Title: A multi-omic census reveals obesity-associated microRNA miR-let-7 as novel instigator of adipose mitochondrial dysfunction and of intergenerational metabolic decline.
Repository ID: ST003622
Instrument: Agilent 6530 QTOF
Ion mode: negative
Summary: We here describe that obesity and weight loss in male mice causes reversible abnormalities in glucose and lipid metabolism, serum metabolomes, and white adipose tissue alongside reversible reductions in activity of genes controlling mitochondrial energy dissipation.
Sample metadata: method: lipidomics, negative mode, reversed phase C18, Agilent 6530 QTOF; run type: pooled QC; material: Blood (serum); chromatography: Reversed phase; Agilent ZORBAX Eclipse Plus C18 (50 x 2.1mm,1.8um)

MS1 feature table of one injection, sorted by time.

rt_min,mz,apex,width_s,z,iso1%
6.12,457.000,1.3e3,6,-,-
6.12,702.545,2.6e3,8,-,-
6.12,253.035,1.9e3,17,-,-
6.12,283.038,1.9e3,45,-,-
6.12,335.037,1.8e3,3,-,-
6.12,297.091,1.3e3,5,-,-
6.13,121.035,2.0e3,140,-,-
6.13,565.449,2.0e3,7,1,42
6.14,313.084,2.4e3,8,-,-
6.14,269.093,2.0e3,2,-,-
6.14,925.658,1.8e3,17,-,-
6.15,596.540,1.3e3,9,-,-
6.15,877.619,1.1e3,5,-,-
6.15,703.547,1.1e3,9,-,-
6.16,793.559,1.8e3,10,-,-
6.16,860.628,1.6e3,9,-,-
6.16,940.629,1.4e3,9,1,62
6.16,307.029,1.2e3,9,-,-
6.17,212.099,1.3e3,5,-,-
6.17,1092.631,2.9e3,11,1,57
6.17,595.543,1.9e3,9,-,-
6.17,847.943,1.3e3,5,-,-
6.17,850.609,1.3e3,13,-,-
6.17,1087.616,1.2e3,10,1,47
6.18,906.624,1.8e3,14,1,53
6.18,773.589,1.4e3,6,-,-
6.19,341.116,2.1e3,19,-,-
6.19,1168.617,1.7e3,10,-,-
6.19,876.621,1.6e3,8,-,-
6.19,221.010,1.2e3,6,-,-
6.19,365.268,1.2e3,30,-,-
6.19,824.568,1.1e3,6,-,-
6.20,1004.612,2.4e3,9,1,53
6.20,883.628,2.2e3,10,-,-
6.20,822.585,2.0e3,12,1,55
6.20,1174.634,1.5e3,13,1,69
6.20,563.464,1.2e3,5,-,-
6.20,365.036,1.2e3,25,-,-
6.21,772.591,2.7e3,8,-,-
6.21,225.012,2.0e3,10,-,-
6.21,101.005,1.9e3,33,-,-
6.21,171.139,1.8e3,10,-,-
6.21,335.222,1.5e3,12,-,-
6.21,1012.636,1.3e3,4,-,-
6.22,1086.615,1.8e3,9,-,-
6.22,900.601,1.5e3,9,-,-
6.22,904.594,1.1e3,12,-,-
6.22,217.125,2.0e3,6,-,-
6.22,828.650,1.2e3,7,1,54
6.22,931.633,1.2e3,7,-,-
6.22,297.090,1.1e3,5,-,-
6.23,155.004,2.2e3,11,-,-
6.23,1169.622,1.2e3,8,-,-
6.24,830.630,1.9e3,12,-,-
6.24,241.220,1.9e3,73,-,-
6.24,769.563,1.8e3,8,-,-
6.24,953.646,1.2e3,9,-,-
6.24,253.144,1.1e3,7,-,-
6.24,212.102,1.1e3,4,-,-
6.24,113.105,1.1e3,4,-,-
6.25,951.673,2.9e3,8,-,-
6.25,1034.648,1.6e3,7,1,56
6.25,466.313,1.4e3,74,-,-
6.25,1033.677,1.3e3,7,-,-
6.25,667.516,1.2e3,16,-,-
6.25,157.088,1.2e3,17,-,-
6.25,833.644,1.1e3,6,-,-
6.26,880.643,1.4e3,26,-,-
6.26,321.006,1.3e3,34,-,-
6.27,309.180,1.8e3,2,-,-
6.27,269.250,1.9e3,44,-,-
6.27,415.309,1.5e3,159,-,-
6.27,836.624,1.3e3,9,-,-
6.28,878.631,2.1e3,10,1,62
6.29,269.094,2.1e3,18,-,-
6.29,456.997,1.5e3,11,-,-
6.29,401.143,1.5e3,14,-,-
6.29,403.005,1.1e3,11,-,-
6.30,363.255,1.2e3,14,-,-
6.30,217.167,1.1e3,5,-,-
6.31,422.135,2.5e3,35,-,-
6.31,832.658,2.1e3,4,-,-
6.31,151.003,1.7e3,38,-,-
6.31,786.645,1.4e3,8,-,-
6.31,978.641,1.2e3,17,-,-
6.31,101.023,1.1e3,9,-,-
6.31,325.188,1.1e3,8,-,-
6.31,359.001,1.5e3,24,-,-
6.31,800.627,1.2e3,7,-,-
6.32,792.597,2.2e3,4,1,46
6.33,463.378,1.6e3,18,-,-
6.34,297.086,1.3e3,6,-,-
6.34,247.173,1.2e3,6,-,-
6.35,939.669,1.4e3,15,-,-
6.36,938.557,2.9e3,7,1,57
6.36,1020.557,2.5e3,7,1,51
6.36,481.428,2.1e3,17,-,-
6.36,1102.558,1.1e3,7,1,61
6.37,341.115,2.6e3,17,-,-
6.37,1085.720,1.9e3,7,1,96
6.37,808.548,1.8e3,9,1,58
6.37,783.642,1.3e3,8,-,-
6.37,886.552,1.3e3,7,-,-
6.38,892.597,1.4e3,11,-,-
6.39,862.634,1.7e3,6,-,-
6.40,914.556,2.3e3,6,-,-
6.40,860.616,1.3e3,2,-,-
6.40,171.139,1.2e3,6,-,-
6.40,941.615,1.2e3,3,-,-
6.41,810.562,2.1e3,9,-,-
6.41,1078.558,1.2e3,7,-,-
6.41,1647.982,1.1e3,20,-,-
6.41,996.555,1.8e3,7,-,-
6.41,233.033,1.2e3,4,-,-
6.42,900.667,1.5e3,20,-,-
6.42,531.447,1.4e3,7,-,-
6.42,217.165,1.2e3,8,-,-
6.42,297.083,1.2e3,6,-,-
6.42,155.033,1.1e3,4,-,-
6.43,545.459,2.5e3,9,-,-
6.43,217.127,1.9e3,5,-,-
6.43,311.172,1.4e3,22,-,-
6.43,893.595,1.1e3,4,-,-
6.44,285.185,2.5e3,163,-,-
6.44,811.567,1.2e3,8,-,-
6.45,305.220,2.8e3,35,-,-
6.45,101.008,1.8e3,5,-,-
6.45,134.050,1.5e3,50,-,-
6.45,852.634,1.3e3,8,1,85
6.45,1104.574,1.1e3,10,-,-
6.45,1016.553,1.1e3,9,1,45
6.45,875.646,1.1e3,19,-,-
6.46,482.154,1.1e3,16,-,-
6.46,1022.574,2.1e3,10,1,60
6.46,998.567,1.8e3,9,1,57
6.46,860.606,1.8e3,3,1,55
6.46,941.591,1.4e3,3,-,-
6.46,221.008,1.3e3,5,-,-
6.47,225.010,2.0e3,6,-,-
6.47,179.060,1.9e3,30,-,-
6.47,999.566,1.2e3,6,1,51
6.47,431.183,1.1e3,6,-,-
6.48,916.574,2.0e3,9,1,50
6.48,667.598,1.7e3,7,1,58
6.48,600.513,1.6e3,6,-,-
6.48,755.594,1.1e3,7,-,-
6.48,1037.646,1.1e3,14,-,-
6.49,319.234,1.3e3,48,-,-
6.49,652.588,1.2e3,14,-,-
6.49,1118.663,1.1e3,13,1,69
6.49,297.088,1.1e3,5,-,-
6.50,138.024,1.3e3,30,-,-
6.50,202.037,1.1e3,9,-,-
6.51,800.565,1.7e3,8,-,-
6.51,1036.642,1.5e3,15,-,-
6.51,423.145,1.3e3,17,-,-
6.51,482.152,1.2e3,9,-,-
6.51,309.180,2.2e3,19,-,-
6.51,499.174,2.0e3,76,-,-
6.52,924.672,3.0e3,8,-,-
6.52,878.649,1.9e3,7,-,-
6.52,862.640,1.6e3,9,-,-
6.52,155.033,1.3e3,7,-,-
6.52,397.229,1.2e3,17,-,-
6.52,363.252,1.1e3,4,-,-
6.53,277.188,2.7e3,72,-,-
6.53,956.661,1.6e3,10,-,-
6.54,860.632,2.4e3,7,-,-
6.54,269.247,1.3e3,4,-,-
6.55,978.643,2.2e3,8,1,61
6.55,925.673,1.4e3,12,-,-
6.55,879.650,1.3e3,10,-,-
6.56,341.115,2.7e3,26,-,-
6.56,337.235,1.8e3,26,-,-
6.56,389.295,1.8e3,5,-,-
6.56,899.653,1.5e3,15,-,-
6.56,358.999,1.2e3,4,-,-
6.56,233.034,1.1e3,7,-,-
6.56,101.024,1.3e3,3,-,-
6.57,581.433,2.0e3,8,1,38
6.57,294.183,1.6e3,77,-,-
6.57,1173.685,1.4e3,7,-,-
6.57,195.085,1.4e3,4,-,-
6.58,1092.683,1.5e3,9,-,-
6.58,861.634,1.3e3,8,-,-
6.58,802.577,1.3e3,7,-,-
6.58,1167.667,1.2e3,8,1,91
6.58,449.153,1.1e3,15,-,-
6.59,771.638,2.2e3,9,-,-
6.59,1003.659,1.7e3,9,1,63
6.59,821.631,1.6e3,10,-,-
6.60,340.129,1.9e3,50,-,-
6.60,926.680,1.1e3,3,-,-
6.60,869.652,1.7e3,9,-,-
6.60,482.156,1.3e3,13,-,-
6.60,423.150,1.3e3,4,-,-
6.60,1085.669,1.1e3,9,1,81
6.61,948.675,3.0e3,7,1,72
6.61,341.117,2.5e3,6,-,-
6.61,1091.683,2.2e3,8,-,-
